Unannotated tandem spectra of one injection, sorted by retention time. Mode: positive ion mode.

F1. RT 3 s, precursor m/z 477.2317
strong (>30%): 155.0701 173.0831
medium (5-30%): 111.0450 129.0560 156.0750 217.1105 389.1863
weak (<5%): 83.0500 162.9394 294.8293 434.2203

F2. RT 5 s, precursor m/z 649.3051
strong (>30%): 155.0702 217.1066
medium (5-30%): 111.0453 156.0752 173.0831
weak (<5%): 83.0502 116.1097 274.2600 361.3550 389.1823 421.3816 590.2214 619.1693

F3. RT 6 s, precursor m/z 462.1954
strong (>30%): 155.0701 431.1904
medium (5-30%): 99.0454 111.0455 113.0612 129.0559 156.0756 173.0824 215.0947 387.1671 432.2022
weak (<5%): 83.0504 173.9753 216.1011 217.1109

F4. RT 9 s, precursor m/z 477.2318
strong (>30%): 155.0701
medium (5-30%): 83.0503 111.0453 129.0562 156.0755 173.0810 217.1072 389.1856 390.1885
weak (<5%): 81.8773 86.0194 127.0769 174.0870 289.1642 326.9455 427.1853 433.2074 453.5468

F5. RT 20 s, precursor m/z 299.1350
strong (>30%): 299.1362
medium (5-30%): 112.8959 114.0915 158.1174 180.9039 196.8807 212.8518 214.8501 224.9088 231.9384 240.8826
weak (<5%): 114.8933 129.1023 136.0617 196.0762 242.8811 261.9278 263.9306

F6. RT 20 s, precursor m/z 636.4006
strong (>30%): 158.1174 289.2117
medium (5-30%): 114.0915 159.1208 212.8517 290.2149
weak (<5%): 112.8958 114.8932 115.0948 176.1280 196.8778 214.8498 240.8824 291.2179

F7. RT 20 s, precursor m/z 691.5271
strong (>30%): 112.8959 158.1174 212.8518 289.2117
medium (5-30%): 114.0915 114.8946 122.9261 176.1280 196.8779 214.8499 224.9093 240.8826 252.0189 289.1812 290.2152 336.7812 352.7545
weak (<5%): 242.8808

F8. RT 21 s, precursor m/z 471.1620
strong (>30%): 212.8517 471.1622
medium (5-30%): 112.8972 114.8935 158.1174 176.1305 180.9037 196.8777 214.8496 224.9089 240.8830 245.9537 261.9276 289.2114
weak (<5%): 114.0916 122.9261 198.8761 387.8961

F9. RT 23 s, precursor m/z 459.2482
strong (>30%): 176.1280 202.1436
medium (5-30%): 114.0915 158.1174 177.1314 289.2116 459.2476
weak (<5%): 100.0757 118.0862 132.1017 159.1211 196.8779 203.1468 212.8531 245.1856 290.2153 327.1591 328.1526

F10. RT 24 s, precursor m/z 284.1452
strong (>30%): 114.0915 152.0566 245.1856 246.1889
medium (5-30%): 110.0715 115.0949 153.0608 158.1174 247.1911
weak (<5%): 123.0553 136.0616 141.1018 153.0423 159.1207 169.0971 284.1436

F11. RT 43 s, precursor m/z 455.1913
strong (>30%): 455.1880
medium (5-30%): 147.0606 325.0992
weak (<5%): 112.8970 114.0926 118.0333 118.1350 131.0466 149.0759 158.1193 177.0344 181.9375 247.0623 309.0874 437.1528

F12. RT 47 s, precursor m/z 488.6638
strong (>30%): 136.0617
medium (5-30%): 148.0621 184.0759 264.0439 348.0766 428.0372 447.2268
weak (<5%): 84.0457 97.0293 114.0928 130.0514 137.0672 158.1189 169.0989 275.1512 293.1011 348.0378 478.2200

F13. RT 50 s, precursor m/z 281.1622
strong (>30%): 114.0916 245.1857
medium (5-30%): 158.1174 203.0224 221.0330 246.1889
weak (<5%): 89.0603 107.0705 115.0950 185.0122 193.0968 219.0764 237.0866 259.9973

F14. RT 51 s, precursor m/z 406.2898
strong (>30%): 158.1174 289.2117
medium (5-30%): 114.0915 126.0565 159.1208 213.1229 290.2144 310.1810 389.1797
weak (<5%): 84.0455 98.0614 116.0716 136.0630 136.0772 148.0611 155.0721 195.1152 289.1815

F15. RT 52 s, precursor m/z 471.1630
strong (>30%): 471.1624
medium (5-30%): 86.0977
weak (<5%): 133.0622 154.0591 158.1191 178.0738 289.2144 336.0000

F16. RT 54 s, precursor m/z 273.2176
strong (>30%): 114.0915 142.1226 158.1196 273.2166
medium (5-30%): 84.0821 115.0963 123.0933 124.0952 186.1514 201.1257 217.1075
weak (<5%): 84.0454 100.0768 114.1164 121.0300 143.1278 159.1228 203.0245

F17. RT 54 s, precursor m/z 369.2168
strong (>30%): 114.0916 158.1197 176.1280 238.1200 245.1855 369.2173
medium (5-30%): 177.1341 193.0999 194.0975 197.0318 202.1438 239.1244 240.1214 245.1622 289.2115
weak (<5%): 203.1498 240.0953 290.2178

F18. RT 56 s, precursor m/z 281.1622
strong (>30%): 114.0915 245.1856
medium (5-30%): 158.1174 203.0225 246.1890
weak (<5%): 89.0600 107.0705 115.0949 185.0113 193.0971 219.0763 221.0328 237.0865 247.1908

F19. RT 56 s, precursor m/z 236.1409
strong (>30%): 88.0762 149.0709
medium (5-30%): 89.0804 190.1225 236.1425
weak (<5%): 114.0565 119.0731 121.0777 150.0745 155.0701 165.0681 172.1118 191.1260 201.9223 213.9257 213.9439 218.0959 231.9351

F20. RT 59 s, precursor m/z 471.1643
strong (>30%): 471.1623
medium (5-30%): 84.0455 86.0978 133.0607 158.1190 178.0743
weak (<5%): 86.9382 137.0594 178.0607 187.7875 191.1167 289.2160

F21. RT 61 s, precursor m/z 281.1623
strong (>30%): 114.0915 245.1857
medium (5-30%): 158.1174 219.0761 246.1890
weak (<5%): 88.0759 89.0601 107.0706 115.0949 120.0809 136.0617 152.0321 154.0841 155.0817 168.1389 193.0975 220.0794 237.0868

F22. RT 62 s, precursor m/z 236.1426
strong (>30%): 88.0762 149.0709 190.1225
medium (5-30%): 119.0732 172.1143 191.1262 213.9257 236.1443
weak (<5%): 89.0805 114.0566 120.0821 150.0744 155.0703 175.0887 193.1000 201.9256 203.9408 213.9426

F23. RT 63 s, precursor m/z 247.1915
strong (>30%): 114.0916 115.0949 247.1911
medium (5-30%): 116.0973 158.1174 159.1210 160.1229
weak (<5%): 84.0450 84.0813 85.0845 98.9846 116.0709 118.0864 120.0655 173.0208 196.9323 219.1697 232.0721

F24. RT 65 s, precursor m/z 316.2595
strong (>30%): 114.0931 158.1199 186.1518 316.2593
medium (5-30%): 84.0820 86.0981 116.0722 123.0935 140.1090 142.1247 159.1231 216.1267
weak (<5%): 115.0958 116.1084 124.0969 185.1668 187.1544 214.9644

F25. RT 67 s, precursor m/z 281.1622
strong (>30%): 114.0915 245.1855
medium (5-30%): 158.1173 219.0761 246.1888
weak (<5%): 88.0762 89.0601 107.0705 115.0950 116.0721 120.0808 152.0337 155.0835 175.0525 193.0999 220.0828 235.1117 237.0867

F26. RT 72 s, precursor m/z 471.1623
strong (>30%): 178.0750 471.1618
medium (5-30%): 84.0455 86.0970 126.0563 133.0625 138.0564 436.1741
weak (<5%): 75.0876 91.9266 186.0787 219.8833 450.7105 455.8811

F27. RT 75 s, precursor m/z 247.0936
strong (>30%): 114.0915 115.0949
medium (5-30%): 116.0971 158.1175 159.1209 247.0936
weak (<5%): 84.0814 86.0967 98.9846 116.0706 160.1224 188.0704

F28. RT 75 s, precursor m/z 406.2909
strong (>30%): 158.1174 289.2117
medium (5-30%): 98.0616 114.0928 126.0552 155.0723 159.1229 195.1163 213.1234 290.2203 310.1761 389.1826
weak (<5%): 115.0956 116.0717 173.0832 289.1815 367.8820 390.1897

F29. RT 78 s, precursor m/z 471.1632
strong (>30%): 178.0724 471.1619
medium (5-30%): 86.0978 155.0826
weak (<5%): 174.8983

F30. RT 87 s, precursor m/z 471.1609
strong (>30%): 178.0721 471.1617
medium (5-30%): 86.0978 127.0884 129.1034 155.0834
weak (<5%): 98.0615 108.9254 116.0721 120.0455 126.0561 195.1146 213.1254 276.3233 344.1169

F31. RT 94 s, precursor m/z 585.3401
strong (>30%): 114.0915 158.1175 219.0766 341.1602 585.3392
medium (5-30%): 123.0933 159.1233 193.0976 245.1889 342.1628
weak (<5%): 149.0724 220.0820 243.0000 331.2374 430.7580

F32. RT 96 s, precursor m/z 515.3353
strong (>30%): 114.0915 245.1856
medium (5-30%): 158.1176 245.1622 246.1888
weak (<5%): 115.0961 136.0631 136.0772 245.1503 247.1961

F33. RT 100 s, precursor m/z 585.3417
strong (>30%): 114.0915 158.1174 219.0762 341.1603 585.3379
medium (5-30%): 123.0932 159.1228 193.1001 245.1899 342.1698
weak (<5%): 136.0628 149.0726 220.0809 433.0619

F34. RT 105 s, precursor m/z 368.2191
strong (>30%): 114.0915 238.1241 368.2174
medium (5-30%): 84.0457 115.0950 120.0824 158.1174 176.1280 193.0966 202.1463 237.1234 289.2168
weak (<5%): 84.0819 86.0974 118.0875 166.0883 177.0566 194.0977

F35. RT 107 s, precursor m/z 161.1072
strong (>30%): 139.9820 161.1072
medium (5-30%): 116.9663
weak (<5%): 80.9456 98.9558 114.1278 114.9710 115.9702 125.0595 133.0760 137.9867 138.9857 146.0835

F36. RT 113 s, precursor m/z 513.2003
strong (>30%): 279.0810
medium (5-30%): 151.0340 173.0183 257.0495 257.0984 259.0751 280.0844 385.0968
weak (<5%): 129.0523 173.0806 187.0079 213.0233 253.0545 258.0513 258.1023 259.0475 297.0446 386.0998

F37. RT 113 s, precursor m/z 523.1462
strong (>30%): 289.0362
medium (5-30%): 178.9999 271.0258 288.0284 290.0392 291.0379 306.0389
weak (<5%): 116.9650 134.9739 136.0636 160.9919 173.9970 176.9847 180.0024 218.9951 272.0291 273.0638 307.0445

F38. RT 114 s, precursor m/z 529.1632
strong (>30%): 295.0550
medium (5-30%): 136.0634 213.1230 296.0587 313.0568 529.1558
weak (<5%): 155.0835 167.0104 185.0124 257.1028 273.0764 295.0099 297.0338 297.0602 314.0648

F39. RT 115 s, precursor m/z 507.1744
strong (>30%): 273.0640 291.0745
medium (5-30%): 163.0275 181.0380 274.0672 292.0779
weak (<5%): 119.0016 136.0616 137.0119 145.0167 164.0309 255.0535 275.0683 507.1737

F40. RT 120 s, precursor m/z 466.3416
strong (>30%): 114.0915 245.1856
medium (5-30%): 158.1173 244.1420 245.1501 246.1891
weak (<5%): 84.0822 86.0977 115.0962 245.1619

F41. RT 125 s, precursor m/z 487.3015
strong (>30%): 114.0915 136.0617 158.1174 487.3008
medium (5-30%): 155.0701 159.1210 243.1219
weak (<5%): 83.0495 83.0860 84.0811 86.0967 97.0287 111.0442 111.0808 115.0948 129.1024 173.0799 244.1265

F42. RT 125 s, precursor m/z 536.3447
strong (>30%): 114.0915 158.1174 219.0761 292.1650 536.3435
medium (5-30%): 159.1209 220.0795 245.1859 293.1685
weak (<5%): 84.0811 115.0946 129.1021 175.0501 463.2574

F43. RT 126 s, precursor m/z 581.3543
strong (>30%): 114.0915 158.1174 237.0867 581.3538
medium (5-30%): 159.1231 175.0526 193.0606 193.0998 219.0799 238.0937 245.1898 337.1811
weak (<5%): 115.0959 123.0929 136.0634 237.0652 246.1915 319.1702

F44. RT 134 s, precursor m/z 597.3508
strong (>30%): 114.0916 158.1174 597.3486
medium (5-30%): 159.1208 219.0763 237.0868 245.1858 277.1180 353.1704
weak (<5%): 84.0808 115.0948 175.0505 193.0606 193.0973 220.0797 238.0899 246.1896 354.1720

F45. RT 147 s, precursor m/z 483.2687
strong (>30%): 167.0813
medium (5-30%): 83.0860 149.0708 168.0849 249.1593
weak (<5%): 84.0893 101.0964 121.0760 123.0917 124.0757 150.0744 179.0814 193.0969 250.1626 267.1697

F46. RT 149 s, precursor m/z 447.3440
strong (>30%): 301.0590 319.0696
medium (5-30%): 123.0917 149.0712
weak (<5%): 86.0974 89.0610 114.0929 150.0754 163.0295 167.1196 193.0968 203.0257 229.0418 255.0566 273.0685 301.0109 318.9823 337.9288

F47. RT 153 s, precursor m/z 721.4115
strong (>30%): 114.0915 158.1174 721.4105
medium (5-30%): 155.0701 159.1209 173.0807 217.1067
weak (<5%): 83.0496 84.0813 111.0443 115.0950 127.0754 129.0547 156.0736 261.1331 389.1797 433.2056 477.2322

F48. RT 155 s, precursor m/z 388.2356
strong (>30%): 103.0756 147.1014
medium (5-30%): 95.0163 104.0789 109.0318 135.0471 147.0471 179.0731 191.0732 235.0992 353.1983
weak (<5%): 121.0316 136.0471 145.0677 148.1047 165.0575 223.0991 371.2089

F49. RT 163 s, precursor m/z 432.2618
strong (>30%): 103.0756
medium (5-30%): 95.0163 104.0789 135.0471 147.0470 147.1013 155.0700 179.0732 191.0731 235.0991
weak (<5%): 109.0317 111.0441 121.0317 165.0575 173.0807 191.1274 217.1066 397.2245

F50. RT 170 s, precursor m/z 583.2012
strong (>30%): 303.0947
medium (5-30%): 304.0979
weak (<5%): 193.0972 305.1006

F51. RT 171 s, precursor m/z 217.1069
strong (>30%): 111.0443 155.0701 173.0807 217.1068
medium (5-30%): 83.0496 89.0601 101.0600 112.0476 129.0546 156.0734 174.0840 199.0962
weak (<5%): 85.0653 87.0444 89.0238 127.0754 147.0551 175.0499

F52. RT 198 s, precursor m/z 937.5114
strong (>30%): 114.0915 155.0700 158.1173
medium (5-30%): 159.1208 173.0806 217.1066 937.5096
weak (<5%): 83.0495 84.0813 111.0442 115.0948 129.0546 156.0735 251.0797 261.1330 389.1794 489.1637 693.3323

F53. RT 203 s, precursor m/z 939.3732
strong (>30%): 251.0798 489.1638
medium (5-30%): 273.0640 291.0750 361.1165 490.1671
weak (<5%): 163.0276 181.0408 251.0427 252.0830 255.0580 274.0727 317.0909 362.1197 491.1701

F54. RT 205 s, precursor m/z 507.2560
strong (>30%): 507.2561
weak (<5%): 507.1844

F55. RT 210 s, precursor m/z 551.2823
strong (>30%): 551.2823

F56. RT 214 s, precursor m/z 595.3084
strong (>30%): 595.3084
weak (<5%): 595.2191

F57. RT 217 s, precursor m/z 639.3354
strong (>30%): 639.3344
weak (<5%): 331.1256

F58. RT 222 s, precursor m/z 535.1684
strong (>30%): 535.1684
weak (<5%): 87.0810 89.0611 103.0768 104.0792 131.1068 133.0859 147.1035 158.1174

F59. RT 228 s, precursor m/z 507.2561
strong (>30%): 507.2560

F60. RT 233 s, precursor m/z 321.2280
strong (>30%): 75.1010 248.1388 321.2277
medium (5-30%): 100.0760 155.0721 173.0807 217.1067 249.1422
weak (<5%): 89.0610 99.0920 101.0806 103.0769 111.0455 175.0526 204.1525 248.1028 261.1368 305.1647

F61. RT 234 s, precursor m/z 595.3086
strong (>30%): 595.3083
weak (<5%): 130.1591

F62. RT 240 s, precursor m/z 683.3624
strong (>30%): 683.3602

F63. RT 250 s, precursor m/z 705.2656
strong (>30%): 251.0797 273.0638 361.1163 705.2656
medium (5-30%): 158.1174 163.0275 291.0743 362.1199 489.1635
weak (<5%): 103.0757 155.0699 181.0381 252.0834 255.0532 274.0676 317.0903 339.1103 471.1536

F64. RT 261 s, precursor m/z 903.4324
strong (>30%): 155.0701 173.0807 217.1067
medium (5-30%): 83.0496 111.0442 129.0546 149.0708 156.0734 175.0500 193.0970 213.1019 259.1072 261.1330 365.1700 389.1800 433.2063 581.2696 649.3058

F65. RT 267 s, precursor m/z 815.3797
strong (>30%): 155.0700 173.0807 217.1067 259.1073 365.1700
medium (5-30%): 111.0442 129.0546 149.0708 156.0733 193.0969 213.1018 231.1123 260.1106 261.1328 303.1333 389.1798 433.2063 581.2699

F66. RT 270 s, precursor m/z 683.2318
strong (>30%): 683.2314
medium (5-30%): 155.0701 173.0806 217.1067 433.2058
weak (<5%): 83.0502 103.0769 111.0443 114.0915 123.0930 129.0560 158.1176 199.0979 261.1324 389.1794 434.2171 439.2623 649.3061

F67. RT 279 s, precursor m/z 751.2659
strong (>30%): 751.2656
medium (5-30%): 155.0701
weak (<5%): 89.0610 103.0767 111.0454 114.0923 129.0560 149.0726 158.1197 173.0809 193.0998 217.1071 219.0769 376.1403 389.1864

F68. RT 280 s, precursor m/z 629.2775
strong (>30%): 629.2783
weak (<5%): 89.0610 103.0756 111.0455 114.0916 123.0933 133.0872 147.1030 149.0708 155.0722 173.0806 193.0976 217.1104 219.0792 251.0831 273.0686 361.1224

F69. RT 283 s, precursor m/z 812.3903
strong (>30%): 155.0701 173.0807 217.1067 433.2062
medium (5-30%): 111.0442 129.0546 156.0734 174.0840 218.1100 259.1072 261.1324 345.1537 389.1799 434.2098 561.2534 605.2797 649.3054 797.3681

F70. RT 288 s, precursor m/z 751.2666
strong (>30%): 751.2670
weak (<5%): 103.0768 155.0701

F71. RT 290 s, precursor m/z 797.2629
strong (>30%): 251.0797 361.1163
medium (5-30%): 155.0700 163.0275 252.0831 273.0638 317.0899 362.1197 471.1530 472.1562 577.2156
weak (<5%): 87.0445 173.0807 181.0377 217.1065 255.0531 291.0746 433.2072

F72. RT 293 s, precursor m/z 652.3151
strong (>30%): 155.0700 156.0733
medium (5-30%): 83.0496 111.0442 112.0475 157.0749 173.0806 174.0839 175.0859 217.1066 218.1100 219.1118 607.2849 652.3136
weak (<5%): 127.0753 129.0545 158.0776 391.1852

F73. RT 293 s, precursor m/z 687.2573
strong (>30%): 687.2614
weak (<5%): 155.0704 217.1102

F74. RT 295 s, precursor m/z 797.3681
strong (>30%): 155.0701 259.1073
medium (5-30%): 111.0442 129.0546 149.0708 156.0733 173.0807 193.0970 213.1018 217.1067 231.1124 241.0967 260.1104 303.1333 365.1700 433.2061 475.2063 797.3685

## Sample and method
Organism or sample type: Homo sapiens
Acquired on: Q Exactive
Study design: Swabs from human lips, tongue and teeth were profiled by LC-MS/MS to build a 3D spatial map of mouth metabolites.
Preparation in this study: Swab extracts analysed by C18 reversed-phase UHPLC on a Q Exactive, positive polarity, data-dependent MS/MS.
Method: C18 RP-UHPLC, Q Exactive, positive mode
Material: mouth swab
Title: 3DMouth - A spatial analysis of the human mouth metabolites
